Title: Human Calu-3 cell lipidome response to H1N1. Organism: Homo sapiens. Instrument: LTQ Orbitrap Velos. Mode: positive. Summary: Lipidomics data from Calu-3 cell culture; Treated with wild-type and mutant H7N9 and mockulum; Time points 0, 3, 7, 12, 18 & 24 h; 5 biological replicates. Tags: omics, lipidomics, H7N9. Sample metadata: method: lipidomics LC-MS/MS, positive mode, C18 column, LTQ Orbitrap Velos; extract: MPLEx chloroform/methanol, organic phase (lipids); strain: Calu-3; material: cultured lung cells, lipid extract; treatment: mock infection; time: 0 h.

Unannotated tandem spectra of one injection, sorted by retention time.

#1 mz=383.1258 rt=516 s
'105.034': 3.53
'247.073': 100.00
'279.149': 3.97
'351.148': 4.03
'365.147': 3.62

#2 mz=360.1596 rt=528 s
'116.998': 3.45
'133.102': 7.55
'224.114': 13.05
'228.183': 12.79
'238.072': 20.38
'240.275': 14.92
'241.238': 37.96
'243.080': 13.53
'254.186': 4.31
'262.331': 5.68
'288.251': 4.99
'297.116': 17.92
'299.139': 16.03
'299.882': 18.06
'300.781': 4.04
'304.020': 8.97
'313.343': 12.55
'314.181': 28.92
'318.280': 5.30
'319.058': 11.31
'322.056': 4.82
'323.888': 8.82
'325.055': 11.44
'328.332': 4.58
'342.180': 100.00
'343.294': 35.08
'344.097': 11.18

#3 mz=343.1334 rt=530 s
'104.994': 36.87
'221.047': 21.63
'223.029': 100.00
'325.117': 3.45

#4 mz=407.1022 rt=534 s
'179.118': 3.81
'223.262': 3.26
'239.215': 8.16
'287.196': 4.12
'323.142': 3.44
'329.309': 3.39
'331.335': 3.45
'333.276': 5.59
'334.283': 3.23
'337.300': 4.20
'343.336': 6.73
'344.190': 10.50
'347.063': 14.35
'349.303': 10.45
'351.035': 100.00
'361.137': 4.31
'362.984': 6.76
'371.290': 8.37
'372.218': 10.46
'375.158': 10.03
'379.289': 5.99
'389.115': 67.54

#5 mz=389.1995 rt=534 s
'145.050': 3.44
'175.015': 12.78
'176.019': 9.60
'177.020': 7.04
'231.078': 4.02
'232.080': 5.08
'233.082': 5.06
'276.071': 6.27
'277.073': 10.74
'331.132': 3.34
'332.133': 29.59
'333.136': 100.00
'389.197': 8.51

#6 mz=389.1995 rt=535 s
'221.095': 3.83
'222.145': 8.11
'331.153': 3.53
'332.153': 28.15
'333.106': 100.00
'371.202': 7.79
'372.282': 3.03

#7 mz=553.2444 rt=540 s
'313.204': 3.45
'371.179': 4.56
'412.235': 3.49
'435.352': 3.30
'455.132': 4.64
'466.146': 4.51
'468.133': 8.62
'477.291': 3.50
'490.120': 5.62
'491.264': 5.01
'493.092': 15.17
'495.191': 100.00
'497.173': 9.89
'508.752': 10.82
'509.992': 7.86
'512.216': 3.86
'517.173': 13.31
'518.313': 3.05
'535.192': 35.96
'536.225': 19.13

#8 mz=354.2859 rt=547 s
'103.055': 100.00
'175.053': 93.55
'309.922': 3.65
'336.309': 10.20
'337.223': 51.12

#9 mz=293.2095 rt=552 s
'101.093': 4.26
'149.064': 4.18
'157.052': 30.30
'181.019': 3.89
'215.262': 3.48
'221.079': 3.46
'233.097': 7.86
'237.194': 8.74
'249.185': 4.49
'251.260': 5.14
'265.182': 7.07
'275.159': 100.00
'276.267': 6.54

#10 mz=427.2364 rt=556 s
'111.060': 4.18
'128.956': 10.87
'269.096': 100.00
'287.159': 24.87
'305.122': 5.69
'338.340': 8.86
'367.102': 3.39
'409.220': 11.79
'410.297': 3.42

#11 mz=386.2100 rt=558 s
'249.032': 3.54
'297.307': 5.41
'325.925': 6.41
'341.237': 3.10
'354.277': 7.03
'368.111': 15.14
'369.141': 100.00
'386.210': 19.97

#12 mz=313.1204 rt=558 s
'83.045': 29.27
'149.040': 4.61
'174.957': 20.72
'183.101': 3.67
'193.021': 16.72
'201.037': 3.97
'205.057': 19.36
'207.144': 3.07
'226.970': 11.65
'231.104': 3.80
'235.191': 4.83
'239.092': 6.04
'253.126': 39.04
'257.011': 100.00
'267.218': 6.07
'271.140': 27.00
'277.188': 3.28
'283.202': 3.50
'295.140': 34.57

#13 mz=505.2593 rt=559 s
'93.969': 3.80
'108.044': 53.71
'114.950': 4.28
'123.881': 3.99
'140.134': 4.43
'169.876': 3.72
'173.163': 4.29
'342.273': 3.35
'354.062': 3.66
'412.044': 5.32
'447.206': 100.00

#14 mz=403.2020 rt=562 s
'136.980': 3.51
'165.199': 4.41
'181.101': 3.87
'183.115': 3.51
'195.171': 10.79
'201.167': 4.27
'241.146': 5.09
'263.258': 5.37
'271.253': 3.71
'272.160': 4.13
'283.348': 33.35
'284.236': 10.75
'286.220': 7.37
'293.177': 3.78
'300.690': 10.26
'303.001': 4.89
'311.036': 4.09
'318.147': 9.38
'321.119': 7.31
'329.281': 11.61
'339.230': 7.42
'341.210': 7.62
'343.121': 21.55
'345.065': 5.13
'345.976': 5.65
'347.168': 34.91
'359.986': 5.14
'361.382': 7.73
'362.039': 5.07
'367.317': 5.82
'371.197': 15.55
'371.887': 6.46
'375.266': 15.66
'385.252': 100.00
'386.126': 29.03
'387.125': 4.28

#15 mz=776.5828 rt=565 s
'215.019': 5.22
'309.226': 3.40
'478.025': 13.21
'481.045': 11.96
'485.136': 10.78
'505.204': 7.75
'530.309': 8.73
'543.358': 3.63
'554.320': 3.62
'570.121': 4.78
'589.581': 4.62
'591.590': 100.00
'611.381': 4.90
'617.143': 5.32
'669.865': 14.03
'680.142': 7.48
'681.086': 5.28
'700.418': 5.06
'713.242': 7.84
'715.488': 4.17
'718.394': 5.40
'723.480': 10.41
'739.429': 10.42
'741.708': 10.16
'745.967': 5.10
'748.064': 3.55
'758.617': 9.23
'759.479': 38.82
'766.898': 8.65

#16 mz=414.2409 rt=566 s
'353.204': 5.54
'354.187': 4.81
'369.175': 100.00
'396.287': 6.08
'397.293': 3.97

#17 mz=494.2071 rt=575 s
'408.922': 3.06
'410.059': 5.49
'434.143': 6.04
'434.967': 3.43
'436.154': 3.44
'439.296': 6.82
'448.439': 8.84
'449.432': 3.98
'450.700': 4.49
'451.434': 3.27
'459.243': 4.65
'476.161': 26.07
'477.217': 100.00
'485.477': 9.92

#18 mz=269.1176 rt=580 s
'123.124': 4.36
'151.091': 4.39
'213.078': 8.23
'223.216': 4.85
'233.214': 20.53
'237.179': 4.48
'251.124': 100.00
'252.085': 5.20

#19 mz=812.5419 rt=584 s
'207.888': 93.26
'428.954': 3.92
'605.643': 95.02
'627.568': 66.75
'645.760': 8.17
'714.551': 43.53
'725.624': 100.00
'726.484': 3.58
'754.557': 3.72
'765.167': 4.35
'768.479': 3.24
'794.655': 10.22

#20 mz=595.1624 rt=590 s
'407.088': 3.99
'509.115': 3.16
'539.145': 100.00
'565.228': 20.56
'577.343': 6.82
'578.226': 4.56

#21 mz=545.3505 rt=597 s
'304.803': 8.89
'313.184': 10.46
'330.350': 11.52
'341.175': 8.58
'351.037': 12.62
'359.139': 15.54
'370.348': 9.48
'372.248': 11.74
'398.247': 12.02
'400.264': 15.73
'413.368': 12.34
'417.443': 13.82
'425.169': 13.17
'429.200': 11.42
'434.491': 9.97
'443.298': 23.16
'447.194': 13.40
'455.094': 11.18
'460.396': 20.14
'467.540': 8.84
'469.130': 8.37
'485.090': 61.00
'486.021': 14.06
'487.156': 54.79
'489.388': 10.22
'492.390': 16.16
'500.579': 15.03
'501.539': 27.98
'502.877': 11.72
'509.041': 33.02
'510.489': 10.79
'513.399': 9.36
'527.290': 100.00
'528.347': 44.13
'533.474': 17.65
'536.404': 46.20

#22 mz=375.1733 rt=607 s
'263.029': 5.79
'319.068': 100.00
'330.117': 5.67
'357.233': 10.55

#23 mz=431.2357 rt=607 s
'98.984': 100.00
'208.953': 37.04
'210.950': 17.37
'320.919': 5.82
'413.077': 3.09

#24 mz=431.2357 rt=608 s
'208.877': 10.05
'210.885': 4.62
'318.914': 46.17
'320.870': 100.00
'375.180': 54.93
'413.222': 6.57

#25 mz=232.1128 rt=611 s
'136.997': 10.77
'158.136': 6.75
'160.075': 10.82
'162.191': 4.29
'174.184': 21.40
'176.160': 7.99
'188.994': 4.43
'190.172': 12.50
'195.973': 11.55
'199.988': 4.35
'201.922': 6.41
'204.078': 5.63
'214.141': 100.00
'215.166': 52.39
'230.157': 3.61

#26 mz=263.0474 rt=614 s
'105.012': 43.53
'149.116': 5.61
'153.120': 3.67
'207.128': 8.25
'217.046': 8.17
'220.903': 7.10
'221.949': 3.02
'231.164': 3.62
'245.154': 100.00
'246.094': 7.26

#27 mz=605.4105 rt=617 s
'265.179': 15.55
'267.277': 4.18
'509.276': 3.60
'531.567': 7.33
'546.461': 13.92
'547.371': 100.00
'563.150': 3.08
'587.018': 13.19
'588.465': 7.66
'596.948': 4.09

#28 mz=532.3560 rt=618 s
'319.109': 13.95
'375.172': 100.00
'431.234': 26.98
'487.297': 3.03

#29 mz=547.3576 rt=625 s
'165.075': 3.79
'341.127': 7.91
'371.219': 21.55
'435.180': 3.45
'449.190': 4.41
'487.269': 100.00
'488.254': 10.24
'491.241': 3.84
'511.505': 3.09
'515.154': 81.99
'529.164': 18.01
'530.160': 21.87
'538.404': 17.76

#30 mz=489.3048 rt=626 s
'263.047': 6.35
'264.050': 14.81
'265.052': 10.25
'319.109': 19.46
'320.112': 65.04
'321.116': 56.49
'375.169': 11.08
'376.175': 64.94
'377.178': 100.00
